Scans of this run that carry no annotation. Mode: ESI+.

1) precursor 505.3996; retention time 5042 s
211.1812;5 / 218.9897;4 / 269.1825;5 / 277.2328;4 / 281.3424;9 / 283.0464;8 / 311.1841;5 / 317.3383;5 / 328.7555;4 / 341.1396;4 / 351.1202;4 / 363.4361;4 / 375.3667;5 / 391.4555;10 / 393.7980;5 / 403.6560;7 / 405.4719;4 / 406.4965;6 / 417.2740;14 / 420.5177;4 / 423.2283;3 / 427.3877;6 / 429.0522;11 / 431.3687;16 / 445.3694;30 / 447.1442;22 / 448.1456;14 / 459.4385;6 / 460.2041;9 / 469.4447;4 / 470.3879;6 / 474.4586;4 / 486.7399;8 / 487.4195;100 / 488.3723;22 / 497.0567;9

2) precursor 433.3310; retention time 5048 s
85.1132;27 / 99.0936;16 / 123.1318;1 / 127.0812;49 / 141.0798;58 / 148.9543;16 / 167.0597;1 / 209.0018;4 / 210.9803;6 / 239.1082;3 / 275.1075;100 / 289.1584;73 / 293.1708;24 / 306.3315;1 / 307.2490;20 / 318.9679;7 / 319.9482;1 / 320.9131;57 / 321.9142;5 / 322.9182;39 / 323.9311;2 / 343.1150;1 / 345.1861;3 / 359.1792;2 / 373.3466;6 / 374.3145;1 / 375.2194;2 / 388.4532;2 / 389.3588;2 / 391.2645;1 / 397.4820;3 / 398.3550;1 / 414.4123;3 / 415.3463;20 / 416.3502;8 / 424.9870;1

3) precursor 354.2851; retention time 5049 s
103.0621;100 / 175.0773;71 / 337.2298;30

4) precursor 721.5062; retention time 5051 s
100.1128;3 / 106.8510;2 / 143.1867;2 / 168.0262;2 / 168.1212;2 / 181.0816;3 / 184.0732;100 / 185.0772;15 / 193.7935;2 / 195.0978;3 / 204.9880;2 / 345.0626;2 / 491.7736;2 / 661.5055;2 / 696.9324;3

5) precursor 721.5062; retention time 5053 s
184.0083;54 / 253.2008;12 / 269.1339;9 / 329.2108;8 / 377.3054;8 / 403.4095;9 / 413.3608;10 / 443.3065;7 / 469.5266;12 / 474.9032;7 / 475.6516;10 / 489.5046;10 / 499.7444;9 / 505.5050;8 / 533.4200;13 / 537.4249;7 / 547.5578;12 / 578.6663;12 / 580.9920;14 / 589.4432;14 / 591.3363;10 / 595.4934;12 / 597.5956;11 / 605.6974;9 / 627.4623;11 / 633.4664;9 / 643.7090;8 / 647.5385;24 / 661.6034;72 / 663.5327;14 / 675.6007;9 / 677.4358;23 / 702.9609;15 / 703.6768;100 / 704.7369;24 / 712.0983;9

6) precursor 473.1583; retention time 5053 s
100.1122;5 / 103.0756;13 / 104.0786;3 / 109.8608;2 / 113.8913;2 / 115.8509;2 / 116.9682;15 / 123.0418;4 / 134.9789;2 / 173.9274;2 / 181.0834;4 / 184.9862;3 / 195.0362;100 / 195.0992;3 / 197.0786;3 / 209.0793;5 / 211.0934;3 / 237.0830;36 / 253.1413;2 / 255.1211;5 / 267.1200;9 / 275.3456;2 / 296.9430;6 / 305.0902;4 / 315.8386;2 / 320.3246;2 / 341.1620;3 / 358.0072;2 / 361.1586;9 / 399.1028;2 / 417.2186;16

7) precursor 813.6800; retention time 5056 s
183.9890;100 / 295.2436;1 / 526.5751;1 / 555.5711;1 / 619.1927;1 / 627.5404;2 / 628.5872;19 / 631.1366;2 / 672.6705;2 / 673.5842;5 / 674.6749;1 / 683.6344;2 / 701.6257;1 / 713.9521;1 / 724.7974;1 / 728.7448;1 / 739.5460;1 / 751.6935;1 / 753.6624;4 / 754.6312;4 / 755.7672;2 / 756.6613;1 / 771.5284;1 / 795.0398;4 / 795.8014;30 / 796.7412;2

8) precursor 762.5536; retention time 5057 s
184.0105;49 / 185.0109;2 / 281.1223;2 / 282.9556;3 / 431.1385;2 / 505.2811;2 / 506.2859;3 / 507.2176;1 / 524.5099;1 / 577.6357;6 / 578.4647;1 / 607.5170;10 / 616.5032;1 / 621.5538;3 / 663.4724;100 / 664.4434;4 / 702.6051;4 / 717.7780;1 / 726.7834;2 / 727.8041;2 / 743.8672;3 / 744.7593;10 / 745.6962;3

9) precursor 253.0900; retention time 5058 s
95.0855;2 / 100.1122;6 / 107.0857;1 / 108.9267;46 / 109.1012;3 / 111.0807;2 / 113.0602;2 / 116.9682;6 / 121.1014;1 / 123.0806;2 / 123.1168;2 / 126.9372;11 / 132.9630;15 / 135.1169;1 / 137.0964;1 / 137.1327;1 / 149.1324;2 / 150.9561;2 / 150.9736;5 / 151.1122;1 / 168.9841;100 / 177.1278;2 / 179.0677;4 / 193.0025;2 / 193.0215;2 / 193.1228;2 / 195.0358;6 / 195.1001;3 / 197.1169;1 / 210.1497;1 / 211.0309;24 / 211.1535;2 / 217.1589;3 / 235.1304;2 / 235.1675;4 / 235.2039;2

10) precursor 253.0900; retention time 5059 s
59.0599;8 / 83.1151;1 / 100.0919;3 / 111.0214;3 / 113.0924;2 / 121.0912;1 / 123.0991;4 / 125.0450;2 / 137.0602;6 / 139.0576;2 / 141.1630;1 / 151.1615;4 / 153.1084;1 / 155.1172;2 / 165.1109;2 / 168.9265;8 / 174.9275;3 / 177.0773;2 / 179.1423;4 / 181.1523;1 / 189.0765;1 / 192.9590;19 / 194.9775;20 / 196.1751;2 / 197.1382;5 / 198.1385;2 / 207.1820;7 / 209.2515;1 / 210.9300;100 / 211.9278;1 / 217.1685;14 / 225.1615;2 / 235.1387;61 / 236.1958;4

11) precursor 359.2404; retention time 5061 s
100.0646;5 / 123.0927;11 / 157.0715;6 / 163.1133;3 / 179.0981;14 / 195.0974;4 / 197.1130;16 / 198.9145;4 / 203.1639;6 / 211.0959;8 / 213.0919;5 / 227.1995;4 / 237.0652;10 / 245.2022;4 / 247.1470;9 / 254.1957;4 / 260.2111;5 / 271.2038;17 / 277.2626;4 / 283.2586;7 / 285.1996;20 / 296.2287;5 / 297.3058;4 / 299.0168;30 / 301.1480;6 / 303.3166;10 / 313.2263;8 / 314.3162;10 / 315.2367;6 / 317.1392;12 / 323.2116;10 / 325.2732;4 / 331.6562;7 / 341.2863;100 / 342.2296;41 / 343.1745;5

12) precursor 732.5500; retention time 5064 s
183.9756;100 / 465.4305;1 / 496.4066;1 / 559.4196;1 / 591.5953;2 / 672.5955;1 / 714.6108;13 / 715.5942;11 / 724.4423;1

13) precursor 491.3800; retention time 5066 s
192.9166;4 / 195.0594;4 / 211.1633;4 / 255.1556;7 / 291.1877;3 / 297.1295;3 / 309.2203;4 / 329.2881;6 / 333.2321;7 / 343.2206;3 / 351.2702;3 / 361.1618;5 / 363.3742;3 / 375.2678;4 / 379.3520;4 / 389.3123;3 / 391.2264;8 / 392.3087;12 / 403.2397;19 / 413.2827;3 / 417.3110;16 / 429.3325;8 / 431.3898;27 / 433.2852;29 / 434.2750;5 / 435.2685;19 / 445.3024;5 / 446.3915;4 / 447.3315;9 / 449.3993;3 / 450.0867;6 / 455.3575;14 / 456.3580;5 / 473.3276;100 / 474.3195;22 / 482.6734;8

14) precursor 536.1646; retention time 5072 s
100.1122;6 / 109.1017;1 / 147.0657;4 / 149.0450;54 / 167.0554;10 / 221.0843;12 / 223.0637;10 / 225.0432;4 / 239.0950;6 / 261.9074;1 / 281.0514;77 / 297.0815;1 / 299.0620;100 / 302.9087;3 / 304.9040;1 / 320.9199;4 / 322.9146;1 / 326.9659;6 / 341.0185;11 / 344.9764;24 / 355.0670;2 / 358.8452;5 / 359.0287;15 / 392.8510;1 / 415.0369;43 / 417.8574;16 / 433.8494;2 / 434.8578;2 / 451.8635;2 / 476.8709;13 / 503.1071;2

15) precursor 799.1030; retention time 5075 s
90.9115;6 / 100.1118;11 / 120.9652;6 / 130.0444;6 / 141.9606;6 / 146.9821;13 / 164.0074;11 / 168.0368;6 / 184.0733;100 / 195.0975;6 / 209.9515;7 / 213.0223;7 / 239.1247;8 / 288.3000;8 / 314.9251;14 / 406.4071;6 / 406.8622;6 / 429.0655;45 / 594.8142;7 / 628.8574;6 / 639.4856;6 / 739.5679;10 / 750.1102;7 / 753.6054;6 / 761.2548;6 / 761.5612;8

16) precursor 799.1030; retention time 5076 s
184.0570;27 / 429.1581;17 / 433.4491;6 / 479.3127;6 / 493.5034;6 / 525.4967;7 / 534.6462;6 / 537.4945;7 / 552.6592;6 / 593.5887;7 / 595.5344;12 / 601.5187;10 / 604.9530;16 / 606.0302;7 / 611.4869;8 / 613.5148;6 / 657.6000;21 / 658.7297;10 / 675.6106;6 / 711.6963;17 / 713.7710;12 / 724.6552;8 / 727.3052;7 / 736.6619;8 / 738.7094;22 / 739.7029;94 / 740.6843;44 / 741.4374;17 / 753.1560;7 / 754.0529;10 / 755.4738;49 / 756.6190;17 / 763.7104;14 / 771.7679;7 / 780.8866;40 / 781.9218;100

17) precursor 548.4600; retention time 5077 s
169.0800;4 / 251.1543;8 / 255.1476;6 / 305.2090;9 / 306.1262;20 / 309.3328;4 / 312.3570;5 / 343.3644;5 / 403.3386;6 / 417.2980;5 / 418.3520;15 / 430.7127;6 / 443.3206;5 / 446.4000;10 / 448.3974;12 / 449.4129;36 / 454.4166;4 / 460.3159;8 / 461.3735;8 / 463.3607;5 / 471.0110;11 / 472.3958;5 / 475.5008;17 / 488.4318;19 / 489.3033;15 / 490.3299;19 / 491.3667;6 / 493.4505;7 / 502.5465;7 / 503.4003;4 / 512.2943;12 / 513.3629;10 / 514.3995;5 / 530.4279;100 / 531.3525;62 / 539.9378;8

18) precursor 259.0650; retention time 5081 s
113.0549;11 / 121.0909;10 / 129.1063;5 / 135.1374;8 / 139.1515;8 / 152.0511;3 / 156.9608;36 / 159.1325;13 / 165.0937;7 / 171.1089;6 / 173.1962;20 / 175.1555;8 / 184.2186;3 / 185.0997;21 / 187.0775;6 / 189.1302;34 / 196.0500;7 / 198.1474;9 / 199.2126;50 / 200.0100;6 / 201.0930;9 / 203.1693;28 / 205.1762;8 / 206.1653;10 / 211.1949;11 / 211.9691;6 / 213.1297;10 / 214.1973;5 / 216.9786;90 / 217.8489;8 / 223.1099;3 / 224.1524;13 / 231.1755;26 / 241.1851;100 / 242.1927;39 / 242.9695;4

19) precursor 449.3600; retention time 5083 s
85.1029;23 / 99.0865;17 / 100.1125;8 / 141.0605;73 / 142.0768;57 / 143.1194;16 / 149.0125;5 / 150.0563;5 / 151.0006;3 / 197.1921;3 / 263.2343;4 / 289.0812;42 / 290.1424;100 / 291.2077;100 / 293.2690;3 / 295.1414;4 / 307.1942;8 / 308.1814;29 / 309.1601;38 / 333.2209;3 / 347.2688;4 / 349.2595;4 / 361.2596;7 / 375.2108;4 / 387.3569;4 / 389.2294;26 / 391.2776;12 / 403.4782;5 / 405.3407;6 / 413.3517;7 / 419.3033;3 / 430.4404;7 / 431.3302;76 / 432.2052;13 / 433.0613;11 / 449.3556;43

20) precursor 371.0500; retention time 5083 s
106.0864;2 / 116.9681;15 / 118.9837;2 / 159.0149;2 / 161.0305;1 / 192.8975;2 / 195.0360;100 / 237.0832;1 / 252.9547;2 / 268.9499;8 / 295.0018;1 / 310.9970;10 / 329.0077;12 / 353.0438;4 / 371.0550;5

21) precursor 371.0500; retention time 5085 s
106.0939;5 / 111.0051;4 / 128.9778;31 / 133.0456;2 / 147.0394;25 / 161.0548;2 / 176.9990;2 / 181.0899;4 / 183.1187;3 / 194.9714;27 / 203.2257;3 / 237.0169;3 / 239.1557;5 / 241.1623;28 / 245.3095;3 / 255.1758;4 / 259.1388;98 / 259.9669;4 / 265.1611;2 / 269.0439;7 / 279.1458;2 / 283.2083;6 / 287.0856;2 / 289.2934;2 / 295.0717;13 / 297.1907;4 / 307.3338;2 / 309.2992;5 / 311.2422;17 / 313.0180;5 / 325.2465;4 / 328.9960;100 / 352.2162;9 / 353.1896;58 / 354.3215;15 / 355.0795;56

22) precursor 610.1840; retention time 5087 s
100.1123;4 / 147.0660;1 / 149.0450;16 / 167.0555;4 / 221.0845;27 / 225.0429;3 / 239.0950;13 / 255.2327;1 / 266.9994;5 / 268.9789;1 / 281.0514;15 / 283.2635;10 / 285.0099;32 / 299.0623;20 / 311.2952;2 / 326.9653;1 / 339.0377;1 / 344.9770;5 / 355.0703;100 / 371.0994;1 / 373.0824;1 / 400.9853;12 / 415.0373;10 / 418.9955;6 / 489.0539;1

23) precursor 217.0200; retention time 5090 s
95.1058;4 / 99.0997;1 / 111.1212;10 / 113.0849;4 / 114.0799;4 / 115.1396;6 / 121.0257;13 / 127.1587;2 / 129.0591;3 / 133.0529;8 / 139.1291;3 / 143.0301;3 / 147.0745;10 / 154.9717;48 / 157.0773;100 / 158.0223;11 / 159.0556;12 / 161.0450;8 / 169.0853;2 / 172.0850;3 / 173.0954;72 / 174.1022;3 / 175.1039;17 / 176.0215;42 / 181.1246;3 / 185.1183;13 / 189.0264;15 / 194.0355;2 / 198.1500;3 / 199.1287;85 / 200.0270;11

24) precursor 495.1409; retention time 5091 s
95.0856;2 / 100.1125;2 / 109.1011;2 / 114.9133;1 / 123.1170;1 / 156.9600;2 / 209.0782;1 / 217.0177;4 / 259.0648;100 / 327.0782;25 / 383.1407;48 / 439.2029;36

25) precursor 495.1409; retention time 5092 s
258.9794;100 / 321.2310;1 / 383.1026;1 / 407.2710;2 / 421.3183;1 / 435.2987;6 / 437.3799;1 / 439.1834;31 / 449.4099;1 / 450.3622;2 / 452.9834;1 / 459.4590;1 / 476.5655;5 / 477.3915;8 / 478.3040;2

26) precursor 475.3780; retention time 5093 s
99.0779;9 / 123.1021;4 / 141.0997;16 / 149.0711;11 / 155.1476;9 / 167.1102;4 / 169.1784;10 / 211.1735;4 / 237.0836;9 / 238.0765;7 / 239.0609;15 / 271.2479;4 / 283.1913;5 / 285.1406;6 / 289.1294;20 / 303.2727;18 / 307.2853;11 / 313.2674;5 / 317.2399;17 / 321.2737;8 / 327.1661;4 / 335.2577;12 / 363.2095;12 / 387.3305;16 / 401.2388;10 / 413.4377;5 / 415.2860;18 / 417.1990;25 / 419.2580;100 / 420.2194;4 / 429.3877;5 / 430.3172;4 / 431.3908;5 / 439.3223;9 / 457.3789;59 / 458.3854;19

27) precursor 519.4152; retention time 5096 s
193.2142;5 / 195.0882;4 / 207.2431;4 / 239.1669;4 / 255.2729;6 / 267.2268;7 / 281.1431;8 / 283.3257;6 / 313.2564;9 / 327.2690;6 / 333.3316;4 / 337.3367;4 / 357.2667;6 / 361.3172;5 / 371.2780;6 / 387.2122;11 / 389.3614;6 / 419.4130;4 / 420.3828;8 / 431.3570;12 / 441.4832;4 / 443.2825;11 / 445.3535;11 / 447.4183;4 / 456.3882;5 / 459.3747;23 / 461.4605;15 / 462.5531;5 / 474.5054;5 / 475.4184;5 / 477.4402;5 / 483.4229;12 / 501.4015;100 / 502.4511;16 / 503.2748;11 / 510.8349;5

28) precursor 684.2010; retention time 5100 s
100.1119;4 / 101.8768;2 / 147.0653;4 / 149.0448;50 / 167.0556;12 / 207.0331;5 / 209.0129;2 / 221.0843;41 / 223.0633;5 / 225.0427;33 / 239.0945;23 / 252.8312;2 / 255.7327;2 / 266.9994;5 / 281.0508;12 / 285.0095;39 / 294.1383;2 / 299.0614;22 / 324.9883;5 / 341.0178;66 / 342.9958;4 / 355.0697;29 / 359.0285;100 / 387.2627;2 / 400.9850;16 / 418.9931;7 / 422.4249;2 / 429.0889;4 / 467.7532;2 / 536.3332;2 / 569.4001;3 / 577.0306;2 / 585.0933;2

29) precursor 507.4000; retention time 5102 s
123.0428;3 / 179.0471;2 / 193.0054;4 / 263.2029;3 / 271.1535;5 / 275.1787;2 / 277.2125;4 / 279.3419;3 / 285.0723;3 / 307.2210;2 / 345.1748;2 / 347.3209;2 / 349.2894;2 / 351.2090;3 / 375.3035;3 / 377.2456;6 / 391.3953;4 / 393.3151;3 / 407.3538;3 / 419.3356;8 / 433.3170;4 / 435.3458;3 / 443.4606;6 / 445.4736;8 / 447.2874;32 / 448.4774;11 / 449.7697;30 / 450.8753;3 / 461.4411;17 / 462.3370;57 / 463.3511;6 / 464.3064;3 / 471.4730;12 / 475.4713;4 / 489.3997;100 / 490.4352;14

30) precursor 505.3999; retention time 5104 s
151.1266;3 / 222.8201;4 / 235.2958;5 / 254.0070;4 / 264.1352;5 / 269.1833;3 / 271.0930;4 / 281.0895;5 / 283.1055;15 / 293.3254;11 / 295.2802;6 / 301.1991;5 / 311.2202;5 / 333.3028;9 / 375.3461;13 / 377.2645;4 / 388.3114;5 / 389.3040;6 / 405.3083;5 / 407.2334;5 / 415.4753;4 / 417.3459;11 / 420.1408;5 / 431.3414;9 / 445.3480;34 / 447.2702;16 / 448.3663;8 / 449.2781;5 / 451.5116;4 / 459.3723;9 / 463.5219;6 / 464.3734;6 / 469.2380;8 / 487.3665;100 / 488.3960;18 / 497.1152;9

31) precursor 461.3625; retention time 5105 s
100.1119;7 / 113.9697;2 / 119.0517;2 / 123.0419;4 / 137.0573;4 / 149.0233;100 / 160.9806;2 / 167.0334;3 / 175.1043;2 / 183.0630;3 / 195.0984;4 / 210.9502;2 / 255.1197;17 / 269.1387;5 / 273.7638;2 / 282.2943;2 / 329.1580;5 / 356.8739;2 / 385.4215;3 / 387.1701;8 / 405.2064;3 / 422.1415;2 / 461.3584;13

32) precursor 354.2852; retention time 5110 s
103.0460;100 / 175.0327;71 / 294.1838;1 / 335.1856;1 / 336.3521;8 / 337.2179;31

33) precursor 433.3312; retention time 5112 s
85.1161;26 / 99.1030;15 / 127.0832;53 / 141.0836;61 / 149.0064;17 / 167.0708;2 / 177.1462;1 / 208.9644;6 / 210.9960;4 / 212.9482;2 / 239.1300;1 / 271.2591;1 / 275.0865;100 / 275.9694;1 / 287.3102;2 / 289.1159;89 / 293.1407;26 / 303.1554;1 / 307.1745;25 / 319.0151;8 / 320.9288;59 / 321.9489;4 / 322.9401;41 / 323.9727;4 / 329.2693;1 / 345.2088;3 / 370.1779;2 / 371.4290;1 / 373.3372;3 / 375.3388;3 / 389.3307;1 / 397.3623;1 / 414.4372;4 / 415.3967;16 / 416.3129;5 / 433.3365;10

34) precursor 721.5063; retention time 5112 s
96.9690;2 / 98.1072;2 / 101.0212;2 / 103.9886;2 / 124.9998;4 / 181.0839;4 / 184.0731;100 / 185.0772;12 / 200.0716;2 / 200.0788;2 / 215.0188;3 / 240.0254;3 / 276.7862;3 / 351.6628;2 / 360.2637;3

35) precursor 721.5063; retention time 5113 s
184.0835;45 / 397.2759;9 / 419.2648;10 / 425.3800;10 / 449.3421;9 / 463.4264;10 / 481.3484;13 / 484.5726;12 / 493.4700;13 / 515.4361;10 / 517.2878;17 / 533.4973;24 / 537.5501;11 / 575.5479;22 / 589.5081;10 / 591.4462;13 / 597.5596;31 / 607.4033;11 / 621.5924;13 / 623.5648;21 / 631.5708;9 / 633.3032;18 / 635.9282;10 / 636.6705;13 / 645.5803;10 / 647.4558;20 / 661.4840;100 / 663.6830;28 / 665.5486;15 / 675.5852;16 / 676.5320;12 / 677.6304;9 / 685.6226;17 / 702.7534;18 / 703.6680;86 / 704.7286;18

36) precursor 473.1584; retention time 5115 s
100.1126;5 / 102.1131;2 / 103.0755;15 / 116.9682;21 / 123.0420;5 / 127.0538;2 / 137.0577;3 / 154.8712;2 / 167.1559;3 / 187.8409;2 / 190.7789;3 / 193.0838;4 / 195.0360;100 / 195.1000;3 / 209.0787;6 / 211.0952;4 / 237.0831;36 / 253.1419;2 / 255.1199;10 / 267.1201;7 / 281.1364;3 / 296.9407;7 / 308.0748;2 / 325.1636;5 / 341.1565;6 / 342.2409;2 / 361.1574;12 / 385.2098;2 / 385.2417;2 / 397.2441;2 / 399.2025;4 / 417.2202;18 / 429.2647;2

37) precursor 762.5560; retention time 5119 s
184.0221;37 / 184.9983;2 / 280.9657;1 / 283.1006;3 / 505.2066;3 / 507.2225;1 / 577.5938;3 / 607.3816;9 / 621.6517;1 / 663.4818;100 / 664.4567;2 / 702.6902;2 / 719.6835;2 / 727.0112;2 / 744.0647;2 / 744.7487;7 / 745.6663;4

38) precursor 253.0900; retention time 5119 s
95.0855;1 / 98.9844;1 / 100.1122;6 / 108.9266;42 / 109.0650;1 / 109.1013;3 / 116.9682;5 / 121.1011;2 / 123.0806;2 / 123.1163;1 / 126.9371;11 / 132.9629;16 / 137.0965;2 / 149.1323;2 / 150.9555;1 / 150.9734;5 / 151.1130;1 / 168.9839;100 / 177.1276;1 / 179.0678;4 / 193.0028;2 / 193.0203;2 / 193.1314;2 / 193.1578;1 / 195.0358;7 / 195.1003;4 / 197.1171;2 / 210.1486;1 / 211.0308;23 / 211.1532;3 / 217.1585;3 / 235.1295;2 / 235.1472;1 / 235.1673;4 / 235.2041;2

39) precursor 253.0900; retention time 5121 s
97.0406;2 / 99.1091;1 / 100.1350;1 / 109.1393;2 / 111.0416;2 / 113.0718;1 / 115.1009;2 / 121.0515;1 / 123.0864;2 / 124.9699;2 / 135.0985;1 / 136.9713;2 / 139.1442;1 / 141.0679;2 / 151.0921;2 / 155.1992;1 / 157.0959;1 / 163.1406;1 / 165.0721;1 / 168.9312;6 / 175.1042;1 / 177.0342;2 / 179.0840;5 / 181.1632;2 / 189.1362;2 / 193.0036;15 / 194.9456;24 / 195.9667;3 / 197.1470;3 / 207.1102;6 / 210.9964;100 / 217.1287;12 / 225.1361;3 / 235.1398;63 / 236.1706;5

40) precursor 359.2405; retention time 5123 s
101.1119;5 / 111.0742;4 / 115.0225;6 / 123.1120;18 / 137.0592;10 / 165.1501;5 / 177.0003;6 / 179.0418;10 / 189.1049;8 / 197.0912;6 / 205.1332;6 / 211.0922;21 / 213.0578;4 / 227.0276;5 / 229.1173;12 / 237.1544;10 / 243.2572;5 / 255.0800;10 / 260.1319;4 / 263.1097;5 / 271.1992;12 / 275.2133;5 / 281.2239;4 / 285.1302;10 / 296.3643;5 / 297.1651;7 / 299.1149;28 / 301.2057;24 / 303.2731;7 / 313.2181;8 / 314.2911;7 / 317.0284;15 / 323.1839;9 / 329.2332;6 / 341.2121;100 / 342.2573;46

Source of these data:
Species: Mus musculus
Mass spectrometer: LTQ Orbitrap Velos
Run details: method: lipidomics LC-MS/MS positive mode, LTQ Orbitrap Velos; material: lung; time: 7 days
Study: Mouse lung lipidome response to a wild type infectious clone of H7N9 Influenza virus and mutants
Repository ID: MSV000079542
